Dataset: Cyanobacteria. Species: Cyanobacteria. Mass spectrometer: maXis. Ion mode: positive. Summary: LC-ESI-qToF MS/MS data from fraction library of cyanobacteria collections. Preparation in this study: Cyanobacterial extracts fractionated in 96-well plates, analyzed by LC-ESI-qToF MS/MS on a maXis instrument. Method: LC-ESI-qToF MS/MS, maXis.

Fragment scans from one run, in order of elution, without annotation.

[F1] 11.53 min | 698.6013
m/z 226.952 / 10000, 311.287 / 2806, 409.193 / 3258, 430.918 / 3666, 524.246 / 2624, 634.403 / 3302, 635.424 / 3801, 694.988 / 2715, 695.425 / 3393, 696.417 / 4661

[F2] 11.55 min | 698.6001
m/z 226.950 / 6554, 311.295 / 5765, 312.296 / 4576, 362.925 / 6049, 430.912 / 4749, 566.888 / 6727, 695.412 / 10000, 695.550 / 3900, 696.663 / 3674, 698.598 / 5596

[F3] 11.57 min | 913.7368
m/z 118.126 / 2304, 226.949 / 2304, 301.220 / 2565, 494.563 / 10000, 495.565 / 3956, 659.357 / 2478, 843.521 / 2391, 910.582 / 2826, 910.650 / 4564, 911.589 / 4304

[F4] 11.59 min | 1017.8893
m/z 421.242 / 4437, 732.507 / 6094, 748.459 / 4495, 803.524 / 10000, 804.530 / 8816, 864.780 / 5266, 876.586 / 4850, 881.498 / 4613, 888.617 / 5086, 1015.694 / 6270

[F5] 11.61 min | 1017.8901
m/z 226.949 / 5348, 593.366 / 6604, 731.498 / 6539, 803.524 / 10000, 804.543 / 8113, 887.578 / 6730, 888.579 / 5348, 889.601 / 6352, 1013.649 / 5474, 1014.673 / 5600

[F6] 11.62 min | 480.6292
m/z 146.118 / 6759, 240.280 / 7162, 242.283 / 6759, 259.110 / 9057, 281.281 / 6487, 282.316 / 6487, 343.235 / 7298, 371.162 / 6623, 478.036 / 6487, 478.434 / 10000

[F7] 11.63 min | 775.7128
m/z 236.147 / 5978, 494.565 / 5489, 500.390 / 10000, 514.372 / 6140, 515.375 / 5489, 522.588 / 6410, 687.515 / 8096, 688.528 / 6572, 689.538 / 7607, 690.528 / 7279

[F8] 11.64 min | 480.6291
m/z 175.954 / 5000, 228.279 / 5445, 284.259 / 5000, 350.327 / 4555, 362.926 / 4555, 462.457 / 6555, 463.128 / 4889, 478.327 / 9891, 478.425 / 10000, 478.508 / 6777

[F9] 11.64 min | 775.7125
m/z 460.401 / 7475, 461.338 / 7054, 494.565 / 9632, 500.394 / 10000, 514.371 / 8422, 687.516 / 7157, 688.516 / 6054, 689.529 / 6578, 760.616 / 5525, 772.864 / 4578

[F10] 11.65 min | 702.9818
m/z 158.963 / 3213, 226.952 / 5527, 362.929 / 1510, 430.916 / 6958, 698.990 / 7856, 699.489 / 10000, 699.995 / 3728, 700.488 / 1740, 700.581 / 1816, 701.396 / 1664

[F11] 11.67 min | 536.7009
m/z 165.952 / 7812, 264.264 / 7502, 268.309 / 8751, 270.311 / 8596, 274.178 / 7502, 492.537 / 10000, 533.461 / 7502, 533.820 / 8596, 534.504 / 8751, 534.884 / 7502

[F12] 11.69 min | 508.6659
m/z 226.955 / 5247, 280.071 / 4261, 283.314 / 4261, 297.353 / 4016, 348.799 / 4753, 368.890 / 5407, 439.153 / 5082, 469.794 / 5737, 486.395 / 4508, 506.562 / 10000

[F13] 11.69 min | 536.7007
m/z 157.027 / 5454, 167.069 / 5051, 198.123 / 4850, 226.956 / 5557, 284.297 / 5758, 284.334 / 10000, 492.554 / 5557, 504.813 / 5861, 533.562 / 4952, 534.563 / 5659

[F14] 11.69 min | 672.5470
m/z 226.970 / 2029, 369.219 / 1957, 522.613 / 2644, 605.483 / 2246, 606.482 / 3550, 669.471 / 5146, 669.963 / 10000, 670.485 / 5327, 670.548 / 2102, 670.642 / 2102

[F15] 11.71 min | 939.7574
m/z 226.948 / 10000, 362.927 / 7108, 430.912 / 5634, 442.296 / 5351, 498.905 / 4928, 508.587 / 4787, 522.597 / 8237, 683.370 / 9504, 702.864 / 9009, 937.625 / 5000

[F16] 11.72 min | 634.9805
m/z 158.965 / 2600, 226.950 / 7690, 362.927 / 9194, 363.931 / 2197, 430.912 / 10000, 432.917 / 2355, 498.901 / 3252, 632.554 / 2197, 633.421 / 3452, 633.474 / 2871

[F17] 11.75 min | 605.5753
m/z 226.953 / 1832, 291.229 / 1038, 293.205 / 1038, 313.272 / 1104, 320.383 / 971, 353.384 / 1214, 520.573 / 1016, 572.423 / 1722, 602.450 / 1545, 603.457 / 10000

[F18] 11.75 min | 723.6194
m/z 226.955 / 3800, 457.234 / 4067, 469.275 / 9864, 495.293 / 10000, 515.288 / 4532, 641.308 / 4334, 685.433 / 7799, 686.432 / 5533, 719.815 / 3865, 721.465 / 8332

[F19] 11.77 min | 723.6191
m/z 226.954 / 3845, 469.278 / 6033, 495.292 / 10000, 496.297 / 5545, 685.432 / 6558, 686.435 / 4331, 721.478 / 5545, 721.532 / 5628, 721.576 / 4130, 723.627 / 3359

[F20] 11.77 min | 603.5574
m/z 226.954 / 5452, 227.967 / 4453, 313.290 / 4089, 368.288 / 4453, 459.706 / 4272, 498.918 / 4543, 529.524 / 4272, 601.362 / 6090, 601.451 / 10000, 601.571 / 6270

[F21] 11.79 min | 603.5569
m/z 202.104 / 5902, 291.188 / 7107, 292.203 / 6747, 294.206 / 6022, 313.284 / 5902, 347.217 / 7588, 461.547 / 5781, 600.571 / 8310, 601.440 / 7348, 601.559 / 10000

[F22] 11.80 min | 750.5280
m/z 494.560 / 796, 693.350 / 886, 709.381 / 10000, 710.380 / 6255, 711.380 / 6250, 712.384 / 3164, 746.845 / 1284, 747.854 / 1619, 748.570 / 1040, 748.846 / 804

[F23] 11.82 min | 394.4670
m/z 130.155 / 5797, 191.985 / 5655, 198.182 / 5508, 268.301 / 6376, 325.106 / 6812, 329.249 / 6234, 338.340 / 6234, 355.266 / 7680, 371.226 / 6086, 392.316 / 10000

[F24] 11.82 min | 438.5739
m/z 130.159 / 3355, 218.137 / 3355, 218.831 / 2831, 242.284 / 5530, 283.010 / 2831, 301.176 / 3224, 369.155 / 2765, 394.402 / 10000, 395.413 / 3619, 436.375 / 3355

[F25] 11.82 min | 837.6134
m/z 226.949 / 10000, 294.936 / 3015, 430.909 / 2382, 581.230 / 3271, 583.247 / 7746, 584.256 / 3841, 702.871 / 4096, 770.860 / 3080, 834.605 / 2349, 835.464 / 3332

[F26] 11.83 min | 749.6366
m/z 494.569 / 606, 495.294 / 1003, 693.352 / 535, 709.380 / 10000, 710.384 / 2942, 711.379 / 3889, 712.380 / 1366, 746.846 / 1270, 747.533 / 460, 747.851 / 1307

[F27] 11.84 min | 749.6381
m/z 226.951 / 720, 495.294 / 743, 709.380 / 10000, 710.384 / 5469, 711.379 / 4895, 712.383 / 1772, 713.387 / 555, 746.841 / 805, 747.536 / 580, 747.847 / 1184

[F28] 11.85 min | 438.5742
m/z 90.978 / 9089, 214.252 / 6548, 226.947 / 8000, 271.124 / 7452, 301.167 / 6363, 303.153 / 10000, 311.812 / 7815, 320.868 / 6548, 368.128 / 7637, 400.373 / 6363

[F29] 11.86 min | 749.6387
m/z 494.570 / 333, 495.294 / 1163, 693.348 / 251, 709.382 / 10000, 710.384 / 4353, 711.381 / 4497, 712.385 / 1858, 713.388 / 401, 746.845 / 679, 747.848 / 458

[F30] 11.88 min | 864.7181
m/z 166.091 / 10000, 368.189 / 5812, 391.060 / 5716, 500.367 / 6383, 522.598 / 6191, 662.441 / 7527, 670.925 / 5427, 860.640 / 5524, 861.654 / 7810, 862.755 / 7334

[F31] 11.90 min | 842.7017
m/z 226.951 / 1385, 838.479 / 1675, 838.601 / 1489, 839.489 / 10000, 839.611 / 1963, 839.811 / 1612, 840.503 / 4690, 840.595 / 2707, 840.656 / 2004, 842.693 / 2067

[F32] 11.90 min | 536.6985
m/z 205.079 / 3945, 280.245 / 3223, 289.782 / 3090, 492.544 / 7630, 493.570 / 3683, 495.195 / 3880, 533.492 / 3223, 534.490 / 10000, 534.584 / 4408, 535.037 / 3485

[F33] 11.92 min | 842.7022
m/z 226.954 / 3637, 430.914 / 2526, 637.412 / 3099, 695.477 / 2930, 702.860 / 3234, 838.473 / 3974, 839.492 / 10000, 839.679 / 2930, 840.500 / 7240, 840.586 / 5052

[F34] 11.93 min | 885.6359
m/z 263.134 / 1047, 495.564 / 1426, 749.514 / 10000, 750.515 / 4351, 751.521 / 1660, 753.531 / 1047, 753.584 / 1335, 816.706 / 1047, 881.493 / 1372, 882.579 / 1083

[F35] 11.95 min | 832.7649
m/z 312.058 / 3353, 362.923 / 3972, 430.934 / 3665, 522.618 / 3353, 581.234 / 8691, 583.250 / 10000, 643.448 / 6332, 799.029 / 3353, 799.553 / 3972, 829.591 / 4408

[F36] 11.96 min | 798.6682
m/z 226.953 / 3980, 456.827 / 4284, 500.398 / 5664, 713.534 / 5508, 714.530 / 4284, 715.532 / 4183, 762.626 / 4284, 778.616 / 6986, 796.549 / 4131, 796.625 / 10000

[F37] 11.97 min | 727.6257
m/z 559.751 / 1547, 625.456 / 1574, 641.477 / 1680, 662.434 / 2268, 685.435 / 10000, 686.436 / 4855, 686.489 / 1894, 720.151 / 1440, 725.501 / 1788, 725.583 / 3014

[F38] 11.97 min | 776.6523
m/z 494.559 / 6984, 635.408 / 4540, 635.899 / 5019, 687.522 / 4322, 688.510 / 4103, 689.523 / 4278, 760.617 / 4977, 773.355 / 5241, 774.588 / 10000, 774.869 / 4759

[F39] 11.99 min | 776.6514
m/z 460.402 / 5879, 522.595 / 4330, 642.425 / 3743, 687.512 / 6840, 762.614 / 4490, 772.856 / 3903, 773.353 / 7539, 774.355 / 4330, 774.581 / 10000, 774.880 / 8019

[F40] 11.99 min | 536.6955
m/z 114.865 / 6857, 227.952 / 5929, 235.161 / 6509, 256.256 / 5929, 259.160 / 5696, 284.292 / 10000, 285.301 / 5813, 315.209 / 6161, 404.833 / 6509, 533.465 / 7089

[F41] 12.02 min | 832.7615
m/z 226.951 / 2803, 581.234 / 2803, 583.250 / 10000, 584.259 / 4431, 590.401 / 2235, 626.718 / 2159, 643.455 / 3333, 644.450 / 3105, 656.487 / 2462, 798.533 / 2500

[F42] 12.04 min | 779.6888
m/z 497.306 / 2979, 500.395 / 3014, 610.483 / 2906, 760.612 / 3226, 762.624 / 3191, 776.526 / 10000, 776.579 / 2764, 777.027 / 7906, 777.522 / 5813, 777.573 / 4325

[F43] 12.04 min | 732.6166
m/z 226.950 / 10000, 494.574 / 5802, 663.439 / 5138, 664.444 / 4089, 728.507 / 7127, 729.006 / 7573, 729.530 / 5858, 730.025 / 5746, 730.571 / 4421, 730.672 / 4753

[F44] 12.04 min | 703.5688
m/z 158.966 / 2940, 226.950 / 5363, 430.917 / 10000, 466.534 / 5603, 494.578 / 3286, 635.441 / 3079, 636.426 / 2560, 637.414 / 4911, 699.485 / 2801, 701.560 / 3459

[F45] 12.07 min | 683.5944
m/z 190.044 / 6387, 217.084 / 6746, 237.238 / 10000, 534.426 / 6387, 547.337 / 9034, 547.838 / 7830, 614.338 / 6387, 655.482 / 6266, 680.541 / 8435, 680.575 / 6989

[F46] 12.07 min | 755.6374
m/z 158.964 / 883, 226.953 / 1021, 683.466 / 1011, 709.392 / 1117, 710.384 / 2734, 711.381 / 10000, 712.381 / 6382, 713.386 / 2532, 752.599 / 1234, 753.600 / 1660

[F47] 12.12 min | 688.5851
m/z 435.287 / 4712, 525.334 / 2984, 620.421 / 3089, 623.388 / 7592, 666.095 / 2932, 685.437 / 10000, 685.564 / 3037, 685.621 / 2984, 686.437 / 8534, 686.548 / 3298

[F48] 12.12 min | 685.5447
m/z 347.184 / 3827, 547.340 / 10000, 548.347 / 4027, 614.344 / 5103, 615.568 / 4297, 620.419 / 6913, 682.559 / 5437, 682.712 / 3692, 683.433 / 8525, 683.565 / 7049

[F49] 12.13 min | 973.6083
m/z 226.959 / 1226, 362.927 / 1157, 430.911 / 1935, 466.531 / 10000, 467.534 / 3386, 468.541 / 1295, 837.475 / 5234, 838.480 / 1606, 839.482 / 1986, 971.733 / 1399

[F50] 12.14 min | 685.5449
m/z 226.962 / 2977, 319.100 / 3137, 544.385 / 4147, 587.408 / 2766, 592.386 / 2871, 620.433 / 3456, 621.492 / 2871, 682.571 / 10000, 683.429 / 7923, 683.483 / 4361

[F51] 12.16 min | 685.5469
m/z 247.130 / 2261, 435.283 / 2261, 497.279 / 2231, 587.412 / 2103, 620.436 / 2357, 683.431 / 10000

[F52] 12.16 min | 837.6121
m/z 226.954 / 4496, 270.985 / 3826, 329.027 / 1533, 498.893 / 1242, 566.895 / 1606, 581.234 / 4074, 582.237 / 1431, 583.250 / 10000, 584.255 / 3095, 835.627 / 1183

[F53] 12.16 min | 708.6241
m/z 439.201 / 6316, 495.262 / 7741, 496.265 / 2099, 551.325 / 4686, 552.327 / 3405, 607.383 / 2937, 608.401 / 3030, 637.398 / 2913, 663.453 / 10000, 664.457 / 4407

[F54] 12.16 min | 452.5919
m/z 127.149 / 8181, 314.990 / 8909, 371.180 / 10000, 372.170 / 7090, 379.402 / 8366, 385.176 / 7817, 405.261 / 9272, 414.227 / 6548, 419.651 / 8003, 450.220 / 7275

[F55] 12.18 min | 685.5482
m/z 685.438 / 10000

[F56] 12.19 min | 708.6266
m/z 383.142 / 2009, 439.201 / 3523, 495.267 / 10000, 496.268 / 3857, 551.327 / 7158, 552.331 / 1610, 607.392 / 2991, 663.454 / 8345, 664.456 / 5630, 665.453 / 1787

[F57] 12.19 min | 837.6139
m/z 158.961 / 1787, 173.079 / 10000, 175.123 / 1745, 226.951 / 3143, 329.034 / 1479, 566.894 / 3698, 581.230 / 5464, 582.236 / 2813, 583.251 / 8503, 584.255 / 7006

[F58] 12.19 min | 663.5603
m/z 226.950 / 1260, 283.204 / 1221, 340.353 / 1609, 362.928 / 1163, 383.138 / 2404, 439.201 / 3003, 440.208 / 3313, 495.265 / 10000, 551.325 / 2094, 607.392 / 2693

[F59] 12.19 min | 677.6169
m/z 439.205 / 3174, 440.200 / 942, 495.263 / 6733, 496.264 / 2451, 497.279 / 1367, 551.328 / 2426, 590.475 / 1819, 607.390 / 2219, 663.454 / 10000, 664.457 / 4180

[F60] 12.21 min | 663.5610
m/z 362.924 / 1686, 383.144 / 2098, 439.205 / 4184, 440.206 / 2098, 495.264 / 10000, 496.271 / 2271, 551.327 / 3227, 607.392 / 5643, 608.392 / 3029, 661.490 / 1766

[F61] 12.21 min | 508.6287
m/z 116.128 / 3109, 256.261 / 8171, 256.293 / 3169, 284.295 / 10000, 342.297 / 3292, 372.919 / 2988, 373.166 / 3352, 439.146 / 3169, 470.348 / 3048, 506.476 / 3779

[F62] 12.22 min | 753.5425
m/z 685.438 / 10000, 686.438 / 7632, 687.443 / 2837, 709.382 / 4739, 710.380 / 2042, 711.377 / 3604, 712.386 / 1873, 749.524 / 2383, 750.517 / 1886, 751.526 / 1447

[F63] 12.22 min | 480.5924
m/z 228.272 / 6210, 245.232 / 5860, 256.259 / 8618, 443.349 / 4828, 460.176 / 5289, 477.397 / 5172, 477.482 / 10000, 478.195 / 4828, 478.339 / 5172, 478.430 / 5633

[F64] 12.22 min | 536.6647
m/z 239.240 / 5257, 274.803 / 5257, 283.332 / 7183, 284.296 / 10000, 285.335 / 5642, 408.786 / 5385, 519.576 / 5257, 520.543 / 5769, 533.538 / 9746, 534.583 / 6541

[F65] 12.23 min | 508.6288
m/z 226.954 / 5797, 238.116 / 4346, 256.263 / 10000, 258.268 / 4346, 271.317 / 6664, 284.298 / 9706, 285.299 / 7535, 506.476 / 6014, 506.525 / 5507, 506.571 / 6881

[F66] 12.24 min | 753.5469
m/z 226.952 / 919, 474.371 / 883, 685.436 / 10000, 686.441 / 4460, 687.443 / 1299, 709.385 / 2561, 710.378 / 4412, 711.380 / 3210, 712.387 / 870, 750.524 / 1299

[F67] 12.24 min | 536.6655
m/z 129.989 / 7380, 264.264 / 7705, 283.278 / 7051, 284.294 / 9510, 284.330 / 7540, 288.797 / 9021, 340.378 / 8198, 520.592 / 10000, 533.847 / 8523, 534.623 / 7380

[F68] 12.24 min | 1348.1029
m/z 226.949 / 294, 498.895 / 294, 565.480 / 361, 685.435 / 10000, 686.368 / 315, 686.438 / 6104, 687.446 / 1908, 688.439 / 536, 688.526 / 375, 1025.425 / 422

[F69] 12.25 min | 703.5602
m/z 158.960 / 3040, 226.951 / 3489, 327.079 / 2212, 439.204 / 2393, 495.267 / 10000, 551.329 / 5811, 607.392 / 2230, 637.406 / 2158, 663.450 / 9424, 701.406 / 5288

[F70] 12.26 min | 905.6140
m/z 158.974 / 1422, 226.951 / 1625, 362.923 / 2328, 498.901 / 1594, 583.257 / 2655, 837.473 / 9667, 838.483 / 3515, 838.841 / 1499, 839.488 / 10000, 840.489 / 3047

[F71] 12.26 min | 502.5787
m/z 158.963 / 4528, 226.951 / 8421, 242.302 / 5476, 339.187 / 5582, 349.152 / 5264, 474.390 / 4845, 487.568 / 5053, 499.320 / 5159, 500.304 / 4951, 500.519 / 10000

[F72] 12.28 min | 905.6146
m/z 226.952 / 2360, 245.099 / 1090, 566.890 / 1030, 583.254 / 1150, 585.254 / 1174, 837.475 / 10000, 838.475 / 5664, 839.489 / 6216, 840.495 / 3232, 841.494 / 2048

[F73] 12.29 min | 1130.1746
m/z 226.951 / 932, 464.509 / 746, 465.248 / 548, 466.534 / 10000, 467.541 / 3477, 468.539 / 636, 515.899 / 526, 540.874 / 526, 685.421 / 713, 860.729 / 614

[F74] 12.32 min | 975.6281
m/z 226.951 / 2522, 362.927 / 1619, 466.537 / 2157, 494.565 / 6792, 495.571 / 1371, 837.478 / 4038, 838.476 / 4185, 839.495 / 10000, 840.494 / 2812, 973.463 / 2114

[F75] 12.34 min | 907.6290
m/z 226.951 / 1859, 583.253 / 1768, 837.475 / 8101, 838.478 / 3691, 839.496 / 10000, 839.676 / 1178, 840.493 / 4673, 841.501 / 2422, 903.622 / 1230, 905.463 / 4292

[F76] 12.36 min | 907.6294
m/z 226.948 / 2197, 583.256 / 3069, 584.247 / 1730, 702.859 / 1002, 837.479 / 6152, 838.478 / 3315, 839.489 / 10000, 840.493 / 4097, 841.501 / 1183, 905.460 / 3616

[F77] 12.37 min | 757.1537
m/z 522.592 / 7156, 712.380 / 7844, 722.660 / 9318, 753.494 / 7156, 753.607 / 6571, 754.509 / 7156, 754.555 / 8136, 754.611 / 7649, 755.535 / 10000, 755.623 / 9708

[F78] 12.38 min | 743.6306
m/z 135.118 / 1833, 270.324 / 1972, 349.196 / 10000, 350.202 / 4809, 466.537 / 1833, 472.931 / 1833, 698.485 / 1833, 702.108 / 2006, 741.614 / 2041, 743.631 / 3666

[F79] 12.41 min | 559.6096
m/z 142.934 / 7883, 221.117 / 8650, 243.175 / 9613, 404.818 / 8073, 441.860 / 8073, 449.050 / 8270, 460.417 / 8650, 503.449 / 8270, 507.090 / 7693, 556.876 / 10000

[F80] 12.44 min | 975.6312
m/z 226.952 / 2583, 362.924 / 2194, 466.531 / 3223, 494.566 / 3030, 495.568 / 4426, 837.479 / 2252, 838.476 / 3438, 839.490 / 10000, 840.489 / 3069, 908.485 / 2117

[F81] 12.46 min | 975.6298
m/z 226.952 / 5137, 362.929 / 2991, 430.918 / 3750, 466.536 / 3074, 494.565 / 7534, 702.867 / 3125, 839.492 / 10000, 840.493 / 5830, 929.461 / 3547, 973.453 / 3008

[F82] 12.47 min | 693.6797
m/z 168.038 / 3242, 199.093 / 2972, 264.138 / 3135, 311.296 / 7620, 651.442 / 3512, 652.427 / 3298, 690.624 / 3405, 691.463 / 10000, 691.508 / 6160, 691.568 / 3242

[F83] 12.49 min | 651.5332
m/z 170.951 / 2748, 294.241 / 2808, 373.309 / 2808, 409.200 / 10000, 410.206 / 5323, 552.447 / 2982, 566.865 / 2748, 646.250 / 4677, 649.413 / 3275, 649.574 / 5496

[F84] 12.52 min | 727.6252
m/z 430.986 / 767, 661.577 / 652, 685.548 / 10000, 685.649 / 742, 686.553 / 4949, 687.559 / 2864, 724.344 / 780, 724.732 / 984, 725.887 / 818, 727.623 / 1969
